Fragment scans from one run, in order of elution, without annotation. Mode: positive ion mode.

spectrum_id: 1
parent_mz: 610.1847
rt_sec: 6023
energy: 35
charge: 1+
peakList:
  221.0461: 4
  265.1722: 4
  267.0936: 20
  281.1044: 10
  355.0361: 100
  370.8254: 5
  415.3030: 3
  489.2684: 6
  577.0187: 4
  591.5156: 10

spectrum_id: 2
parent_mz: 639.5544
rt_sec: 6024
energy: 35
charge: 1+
peakList:
  205.1291: 5
  221.1311: 4
  353.2327: 10
  369.2972: 6
  371.1666: 13
  386.1836: 6
  389.1136: 32
  405.1603: 10
  414.1599: 5
  471.3957: 6
  551.1188: 6
  552.0511: 5
  562.3500: 6
  575.9842: 6
  605.1361: 16
  607.8746: 13
  611.5396: 20
  621.5173: 100

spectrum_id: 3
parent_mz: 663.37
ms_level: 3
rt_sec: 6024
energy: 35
peakList:
  495.4094: 4
  551.2717: 58
  607.3149: 100

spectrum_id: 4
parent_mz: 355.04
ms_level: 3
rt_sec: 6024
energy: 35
peakList:
  267.1286: 100
  284.7598: 13
  307.7825: 4

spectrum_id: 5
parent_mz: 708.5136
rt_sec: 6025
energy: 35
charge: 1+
peakList:
  607.2379: 16
  663.3952: 100

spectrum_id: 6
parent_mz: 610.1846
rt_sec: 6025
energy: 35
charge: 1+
peakList:
  221.0976: 7
  248.9203: 3
  267.1552: 19
  281.1193: 4
  342.7785: 7
  355.0863: 100
  371.0742: 5
  381.6766: 5
  414.9333: 5
  496.3807: 4
  553.4925: 4
  574.5413: 3
  577.2749: 4
  591.6793: 5

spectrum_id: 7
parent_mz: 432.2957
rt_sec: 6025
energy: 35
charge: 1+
peakList:
  153.0344: 37
  160.9077: 27
  181.2252: 39
  208.7794: 46
  283.2947: 35
  285.1430: 46
  309.1953: 25
  343.9735: 61
  346.4179: 25
  353.3524: 26
  355.0587: 63
  365.1678: 54
  386.0580: 55
  395.8740: 100
  406.9286: 26
  413.4695: 66
  414.4476: 76
  415.2854: 36

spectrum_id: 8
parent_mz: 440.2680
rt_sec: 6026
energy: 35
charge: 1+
peakList:
  189.0998: 5
  207.1618: 6
  263.1754: 25
  271.2960: 24
  337.7258: 11
  353.1044: 7
  354.4142: 26
  355.3686: 14
  383.3545: 21
  384.1936: 100
  388.7787: 10
  404.1078: 6
  422.2838: 64

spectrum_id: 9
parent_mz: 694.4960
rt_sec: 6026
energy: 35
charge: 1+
peakList:
  609.3766: 5
  647.4504: 5
  664.3101: 20
  665.3493: 100
  665.9642: 11
  678.5500: 5

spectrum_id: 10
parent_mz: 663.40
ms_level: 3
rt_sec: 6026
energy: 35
peakList:
  495.4426: 8
  551.4106: 34
  569.3112: 5
  607.3695: 100

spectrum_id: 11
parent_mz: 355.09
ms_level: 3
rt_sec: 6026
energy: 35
peakList:
  267.1277: 100
  284.8124: 8
  339.2414: 10

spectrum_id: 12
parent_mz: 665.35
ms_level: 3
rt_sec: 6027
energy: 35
peakList:
  551.0198: 5
  552.3035: 12
  553.1713: 40
  608.3141: 20
  609.3647: 100

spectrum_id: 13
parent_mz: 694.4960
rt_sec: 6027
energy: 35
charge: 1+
peakList:
  607.3130: 5
  608.4470: 9
  663.3084: 9
  664.4763: 100

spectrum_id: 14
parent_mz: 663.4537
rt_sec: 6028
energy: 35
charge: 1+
peakList:
  551.4761: 17
  552.3893: 47
  607.6203: 31
  608.4043: 100

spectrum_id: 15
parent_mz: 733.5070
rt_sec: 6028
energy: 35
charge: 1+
peakList:
  332.2820: 4
  357.9724: 6
  402.2700: 22
  463.4003: 11
  541.1011: 33
  563.8168: 8
  572.0792: 14
  601.5251: 11
  612.1779: 21
  629.2979: 34
  667.7276: 22
  668.7769: 8
  687.1208: 10
  698.7114: 31
  699.5284: 12
  716.8082: 85
  717.4238: 100

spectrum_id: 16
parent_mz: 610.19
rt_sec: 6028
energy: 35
peakList:
  220.9429: 11
  250.9888: 3
  267.2330: 13
  273.9860: 4
  281.2265: 4
  355.1356: 100
  356.4259: 3
  371.0297: 6

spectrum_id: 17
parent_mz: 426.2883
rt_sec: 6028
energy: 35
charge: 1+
peakList:
  281.0185: 100
  314.2122: 97
  375.3227: 70
  408.2503: 86
  409.1321: 68

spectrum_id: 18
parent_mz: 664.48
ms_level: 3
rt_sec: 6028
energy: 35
peakList:
  496.4684: 5
  551.3784: 18
  552.4313: 49
  607.3607: 14
  608.3712: 100

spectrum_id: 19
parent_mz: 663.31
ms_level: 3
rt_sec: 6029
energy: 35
peakList:
  493.3867: 4
  495.4990: 9
  551.1016: 23
  607.4434: 100

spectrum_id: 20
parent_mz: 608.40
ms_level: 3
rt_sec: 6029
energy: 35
peakList:
  495.2382: 10
  496.4401: 28
  552.3156: 100

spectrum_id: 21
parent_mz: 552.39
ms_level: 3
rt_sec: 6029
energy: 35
peakList:
  495.3614: 18
  496.3072: 100

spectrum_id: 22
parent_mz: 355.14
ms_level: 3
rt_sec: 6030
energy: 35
peakList:
  267.0915: 100
  284.9138: 9
  339.1673: 5

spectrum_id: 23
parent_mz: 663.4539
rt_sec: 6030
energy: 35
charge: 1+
peakList:
  496.3872: 3
  551.6114: 21
  552.3906: 49
  607.4365: 19
  608.4226: 100

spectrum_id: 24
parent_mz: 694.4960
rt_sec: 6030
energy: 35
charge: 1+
peakList:
  607.2293: 3
  608.3135: 5
  663.5417: 11
  664.5006: 100

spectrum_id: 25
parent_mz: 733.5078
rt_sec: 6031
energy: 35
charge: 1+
peakList:
  221.2004: 31
  277.2912: 64
  291.2289: 12
  309.1694: 24
  353.1470: 26
  470.8948: 18
  508.5563: 10
  509.4257: 32
  612.1640: 100
  613.2502: 65
  667.3137: 70
  674.3477: 29
  703.8781: 9
  716.3351: 85
  717.3877: 92

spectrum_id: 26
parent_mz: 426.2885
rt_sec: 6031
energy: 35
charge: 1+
peakList:
  137.0092: 16
  162.1222: 6
  173.8759: 10
  179.1230: 3
  195.0098: 17
  278.3164: 20
  366.0594: 12
  370.2962: 9
  377.7275: 9
  390.0879: 35
  391.4626: 19
  395.2889: 24
  396.3095: 6
  408.2937: 100
  409.3089: 11

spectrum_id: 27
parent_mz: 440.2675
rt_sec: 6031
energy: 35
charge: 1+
peakList:
  155.0877: 14
  235.9775: 14
  296.8467: 24
  328.2715: 50
  378.2055: 21
  383.2991: 89
  384.2857: 100
  396.2884: 29
  405.2033: 57
  409.4108: 46
  421.9099: 14

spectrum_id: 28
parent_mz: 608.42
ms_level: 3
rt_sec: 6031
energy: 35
peakList:
  496.2545: 41
  551.7526: 23
  552.4761: 100

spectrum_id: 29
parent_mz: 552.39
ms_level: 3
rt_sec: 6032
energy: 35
peakList:
  495.5781: 18
  496.3162: 100

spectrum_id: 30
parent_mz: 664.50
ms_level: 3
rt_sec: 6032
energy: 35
peakList:
  495.5320: 7
  551.5361: 25
  552.3094: 49
  607.2216: 10
  608.3290: 100

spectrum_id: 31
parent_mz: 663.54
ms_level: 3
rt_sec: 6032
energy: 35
peakList:
  495.4273: 4
  551.2897: 23
  607.4218: 100

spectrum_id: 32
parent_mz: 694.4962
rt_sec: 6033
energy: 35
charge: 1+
peakList:
  608.3828: 7
  663.2850: 19
  664.4631: 100

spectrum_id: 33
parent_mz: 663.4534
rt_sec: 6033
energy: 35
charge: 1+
peakList:
  496.2504: 5
  551.3973: 21
  552.4005: 30
  607.4672: 20
  608.4193: 100

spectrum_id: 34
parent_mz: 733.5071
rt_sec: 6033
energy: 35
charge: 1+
peakList:
  254.2941: 25
  331.3316: 12
  358.1752: 18
  460.9327: 15
  470.3501: 73
  573.6237: 27
  587.0182: 20
  609.6256: 16
  612.3510: 44
  613.7072: 27
  630.8237: 14
  637.2359: 19
  651.7123: 22
  664.7623: 27
  679.6658: 33
  710.2144: 21
  716.3702: 100
  717.3103: 58

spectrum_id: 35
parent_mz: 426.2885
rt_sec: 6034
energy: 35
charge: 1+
peakList:
  139.1695: 37
  147.0558: 32
  175.1260: 14
  178.9694: 17
  186.9233: 8
  189.2125: 21
  225.2437: 24
  280.9136: 6
  321.2647: 16
  332.2845: 41
  339.2488: 18
  353.3789: 12
  359.0537: 23
  373.2832: 32
  380.3551: 14
  408.0367: 100

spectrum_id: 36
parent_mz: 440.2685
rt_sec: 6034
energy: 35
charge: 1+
peakList:
  162.9212: 14
  175.0795: 11
  201.1622: 11
  232.9779: 15
  269.0844: 15
  280.8651: 10
  306.2817: 12
  342.3303: 14
  352.1567: 15
  353.1240: 11
  383.2093: 35
  384.3345: 100
  385.9806: 13
  386.9504: 12
  388.7281: 20
  391.4609: 19
  422.0298: 70
  422.9406: 69

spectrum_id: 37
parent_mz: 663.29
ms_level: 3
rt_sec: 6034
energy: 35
peakList:
  551.2833: 100
  607.6384: 72

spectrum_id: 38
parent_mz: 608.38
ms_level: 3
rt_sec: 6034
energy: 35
peakList:
  400.5499: 5
  496.3466: 48
  551.6500: 72
  552.5569: 100

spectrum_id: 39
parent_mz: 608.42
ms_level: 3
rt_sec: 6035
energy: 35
peakList:
  495.2485: 8
  496.3543: 37
  551.4960: 21
  552.4129: 100

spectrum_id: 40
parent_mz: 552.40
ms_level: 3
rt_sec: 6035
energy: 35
peakList:
  440.1965: 6
  495.7427: 49
  496.4651: 100

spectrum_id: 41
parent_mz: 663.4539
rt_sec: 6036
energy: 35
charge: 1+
peakList:
  495.3122: 4
  551.3765: 45
  607.2883: 100

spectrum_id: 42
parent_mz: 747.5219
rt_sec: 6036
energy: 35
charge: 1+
peakList:
  375.4208: 5
  663.5600: 21
  664.4993: 100
  679.3238: 7

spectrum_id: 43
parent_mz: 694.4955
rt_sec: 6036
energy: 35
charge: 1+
peakList:
  609.4820: 5
  665.1565: 100
  665.8612: 4

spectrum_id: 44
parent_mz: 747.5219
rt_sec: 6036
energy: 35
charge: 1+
peakList:
  306.8789: 12
  663.7155: 6
  665.3804: 100
  681.5583: 16
  715.1122: 14

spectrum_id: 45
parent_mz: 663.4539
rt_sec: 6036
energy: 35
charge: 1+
peakList:
  497.3177: 5
  551.9555: 9
  553.2890: 58
  608.3992: 60
  609.4314: 100
  638.8423: 4
  646.2937: 8
  647.9349: 4

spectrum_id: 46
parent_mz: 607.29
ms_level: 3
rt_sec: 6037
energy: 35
peakList:
  495.2756: 30
  551.3753: 100

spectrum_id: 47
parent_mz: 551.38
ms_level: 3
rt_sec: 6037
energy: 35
peakList:
  495.3663: 100

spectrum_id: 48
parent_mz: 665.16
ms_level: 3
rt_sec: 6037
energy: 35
peakList:
  497.5950: 5
  551.2441: 6
  552.4704: 15
  553.2783: 41
  608.3033: 43
  609.3692: 100

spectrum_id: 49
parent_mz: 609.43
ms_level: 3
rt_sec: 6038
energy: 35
peakList:
  496.5138: 3
  497.4739: 29
  552.6193: 61
  553.4420: 100

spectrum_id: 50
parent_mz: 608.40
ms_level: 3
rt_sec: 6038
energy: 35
peakList:
  495.3167: 27
  496.4357: 84
  551.0559: 9
  552.5994: 100

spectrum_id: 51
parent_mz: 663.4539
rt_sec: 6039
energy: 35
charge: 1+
peakList:
  495.3487: 5
  551.3249: 43
  607.4127: 100

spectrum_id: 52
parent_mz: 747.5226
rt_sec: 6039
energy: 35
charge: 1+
peakList:
  607.4290: 9
  663.5222: 100
  698.1369: 3
  730.0233: 5

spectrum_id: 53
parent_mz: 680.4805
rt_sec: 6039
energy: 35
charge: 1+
peakList:
  471.3000: 31
  557.4726: 100
  562.7824: 23
  596.3463: 59
  644.5457: 42
  663.2230: 40

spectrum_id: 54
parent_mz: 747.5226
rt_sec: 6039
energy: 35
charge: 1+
peakList:
  410.4913: 17
  658.2993: 9
  664.4966: 100

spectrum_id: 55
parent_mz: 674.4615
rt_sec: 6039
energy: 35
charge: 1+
peakList:
  420.3249: 100
  437.1204: 25
  508.1642: 18
  524.4623: 49
  545.0369: 89
  600.3824: 75
  601.5163: 37
  613.0877: 20
  656.9609: 69

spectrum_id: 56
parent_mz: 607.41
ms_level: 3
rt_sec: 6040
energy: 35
peakList:
  495.3830: 22
  551.2796: 100

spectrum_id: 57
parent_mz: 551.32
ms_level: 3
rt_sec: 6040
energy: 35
peakList:
  439.1714: 4
  495.4234: 100

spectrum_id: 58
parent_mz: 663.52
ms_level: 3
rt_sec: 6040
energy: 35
peakList:
  495.3742: 10
  551.5037: 41
  607.4208: 100

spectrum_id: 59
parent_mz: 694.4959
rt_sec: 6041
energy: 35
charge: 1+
peakList:
  607.3591: 5
  663.3301: 100

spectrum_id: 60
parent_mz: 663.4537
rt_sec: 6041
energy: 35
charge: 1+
peakList:
  495.2828: 3
  551.3958: 48
  607.3398: 100

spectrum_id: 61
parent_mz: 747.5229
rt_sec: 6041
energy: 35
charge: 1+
peakList:
  385.0656: 3
  662.8575: 12
  663.5663: 100

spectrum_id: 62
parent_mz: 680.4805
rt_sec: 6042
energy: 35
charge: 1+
peakList:
  528.2369: 100
  555.0016: 51
  645.5174: 65
  649.0627: 13
  649.6821: 31
  662.0137: 42
  662.6331: 17
  663.6692: 38

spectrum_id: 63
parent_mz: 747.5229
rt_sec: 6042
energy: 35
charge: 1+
peakList:
  528.2712: 3
  607.4234: 9
  608.2961: 10
  660.8432: 4
  663.4836: 18
  664.3541: 100
  700.0870: 6

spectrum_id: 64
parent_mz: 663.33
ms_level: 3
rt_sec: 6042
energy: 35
peakList:
  495.4874: 7
  551.3362: 44
  607.3213: 100

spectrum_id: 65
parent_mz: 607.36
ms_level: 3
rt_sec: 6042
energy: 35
peakList:
  495.3931: 70
  551.4507: 100

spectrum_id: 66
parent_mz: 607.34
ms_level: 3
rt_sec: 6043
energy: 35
peakList:
  495.3962: 28
  551.3159: 100

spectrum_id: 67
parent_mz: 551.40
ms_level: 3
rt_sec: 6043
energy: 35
peakList:
  495.3028: 100

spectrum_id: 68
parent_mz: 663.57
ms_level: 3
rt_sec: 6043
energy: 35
peakList:
  495.5005: 8
  551.3190: 35
  607.4628: 100

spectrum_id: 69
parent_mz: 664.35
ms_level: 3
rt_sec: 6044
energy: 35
peakList:
  273.5831: 4
  495.7435: 8
  552.1511: 20
  608.2723: 100

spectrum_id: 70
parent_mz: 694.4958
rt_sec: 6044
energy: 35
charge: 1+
peakList:
  607.4295: 6
  663.3633: 100

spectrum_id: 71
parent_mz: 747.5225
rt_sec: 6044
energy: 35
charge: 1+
peakList:
  270.9261: 3
  607.5458: 13
  612.0116: 3
  633.3574: 3
  639.5289: 4
  663.3576: 100
  730.4229: 3

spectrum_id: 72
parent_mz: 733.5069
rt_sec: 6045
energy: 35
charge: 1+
peakList:
  219.9559: 7
  464.3043: 4
  478.3316: 14
  507.3624: 13
  508.2499: 5
  529.4421: 10
  587.1403: 19
  611.2869: 100
  612.3418: 34
  697.5662: 19
  715.5783: 46
  716.3937: 52

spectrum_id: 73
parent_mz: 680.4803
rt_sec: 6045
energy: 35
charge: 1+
peakList:
  241.1734: 18
  328.2628: 21
  335.2054: 15
  380.0831: 11
  475.2853: 12
  517.6110: 36
  567.7433: 10
  593.5839: 100
  600.2233: 22
  620.4964: 20
  649.3084: 35
  661.5636: 55
  662.2110: 96
  663.0158: 59
  663.7209: 65

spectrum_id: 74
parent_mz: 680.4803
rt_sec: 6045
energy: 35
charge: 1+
peakList:
  219.1446: 29
  292.8752: 10
  383.1278: 22
  425.3019: 11
  427.3965: 100
  485.2026: 49
  563.5637: 16
  611.2440: 52
  662.8701: 10
  663.7801: 80
  664.4944: 31

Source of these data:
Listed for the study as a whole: food metagenome, blank sample
MS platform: LTQ-FT (Thermo Fisher Scientific)
Sample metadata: food: Honey; organism: food metagenome
Title: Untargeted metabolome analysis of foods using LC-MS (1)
